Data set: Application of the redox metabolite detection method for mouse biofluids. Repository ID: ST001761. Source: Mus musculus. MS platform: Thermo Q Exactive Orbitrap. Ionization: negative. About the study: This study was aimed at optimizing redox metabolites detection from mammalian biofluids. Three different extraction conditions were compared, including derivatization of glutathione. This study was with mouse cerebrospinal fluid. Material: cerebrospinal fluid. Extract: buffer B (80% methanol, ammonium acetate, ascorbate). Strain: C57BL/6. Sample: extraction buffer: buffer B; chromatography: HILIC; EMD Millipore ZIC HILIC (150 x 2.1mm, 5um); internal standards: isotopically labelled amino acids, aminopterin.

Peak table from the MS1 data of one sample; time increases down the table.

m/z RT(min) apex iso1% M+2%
220.936 4.98 3.1e4 - -
265.164 4.98 2.2e4 - -
337.066 4.98 1.9e4 - -
297.917 4.98 1.8e4 - -
139.076 4.98 1.8e4 - -
138.020 5.01 9.6e4 - -
244.046 5.01 5.4e4 - -
180.034 5.01 2.3e4 - -
316.087 5.01 2.1e4 - -
322.078 5.01 2.0e4 - -
191.108 5.01 1.9e4 - -
223.076 5.01 1.9e4 - -
245.078 5.03 5.2e4 - -
185.082 5.03 4.4e4 - -
183.103 5.03 3.2e4 - -
185.020 5.03 2.6e4 - -
139.051 5.03 2.6e4 - -
231.032 5.03 2.5e4 - -
211.134 5.03 2.5e4 - -
192.103 5.03 2.0e4 - -
184.025 5.03 2.0e4 - -
74.025 5.03 1.7e4 - -
250.057 5.05 1.0e5 - -
444.090 5.05 6.4e4 24 -
151.077 5.06 2.5e4 - -
220.046 5.06 2.4e4 - -
201.113 5.06 2.1e4 - -
262.153 5.06 2.1e4 - -
125.061 5.06 1.9e4 - -
229.046 5.06 1.8e4 - -
373.042 5.08 7.5e4 - -
145.062 5.08 7.0e4 - -
187.061 5.08 2.8e4 - -
94.977 5.08 2.7e4 - -
89.016 5.08 2.5e4 - -
144.976 5.08 2.5e4 - -
105.056 5.08 2.2e4 - -
310.878 5.08 1.8e4 - -
96.977 5.11 1.3e5 - -
350.110 5.11 5.6e4 - -
298.047 5.11 3.6e4 - -
105.936 5.11 3.3e4 - -
89.002 5.11 2.8e4 - -
222.915 5.11 2.2e4 - -
165.997 5.11 2.1e4 - -
125.097 5.11 2.0e4 - -
160.025 5.11 1.9e4 - -
94.984 5.13 2.6e4 - -
360.058 5.13 1.8e4 - -
316.011 5.13 1.7e4 - -
392.047 5.13 1.7e4 - -
96.009 5.16 1.2e5 - -
141.007 5.16 8.2e4 - -
423.030 5.16 7.8e4 - -
373.986 5.16 6.9e4 - -
160.062 5.16 5.7e4 - -
139.999 5.16 2.7e4 - -
97.029 5.16 1.7e4 - -
389.048 5.16 1.7e4 - -
78.967 5.16 1.6e4 - -
401.048 5.18 1.1e5 19 -
89.047 5.18 4.2e4 - -
93.019 5.18 4.0e4 - -
146.046 5.18 2.9e4 - -
192.998 5.18 2.7e4 - -
105.056 5.18 2.1e4 - -
201.973 5.18 2.0e4 - -
228.051 5.18 2.0e4 - -
213.143 5.18 1.9e4 - -
198.041 5.18 1.9e4 - -
211.025 5.18 1.7e4 - -
221.012 5.21 9.9e4 - -
295.940 5.21 3.3e4 - -
149.995 5.21 3.1e4 - -
174.041 5.21 2.9e4 - -
372.066 5.21 2.1e4 - -
167.038 5.21 2.0e4 - -
108.022 5.21 1.9e4 - -
212.075 5.21 1.9e4 - -
161.981 5.23 7.9e4 - -
222.002 5.23 6.0e4 - -
89.002 5.23 5.7e4 - -
91.040 5.23 4.1e4 - -
153.092 5.23 3.0e4 - -
225.150 5.23 2.5e4 - -
77.970 5.23 2.4e4 - -
231.015 5.23 2.2e4 - -
223.077 5.23 1.8e4 - -
201.017 5.23 1.7e4 - -
229.968 5.26 4.6e4 - -
112.040 5.26 3.4e4 - -
136.028 5.26 3.1e4 - -
125.061 5.26 2.6e4 - -
187.061 5.26 2.5e4 - -
200.011 5.26 2.4e4 - -
163.076 5.26 2.3e4 - -
217.035 5.26 2.2e4 - -
249.171 5.26 2.2e4 - -
166.051 5.26 2.0e4 - -
242.176 5.26 1.9e4 - -
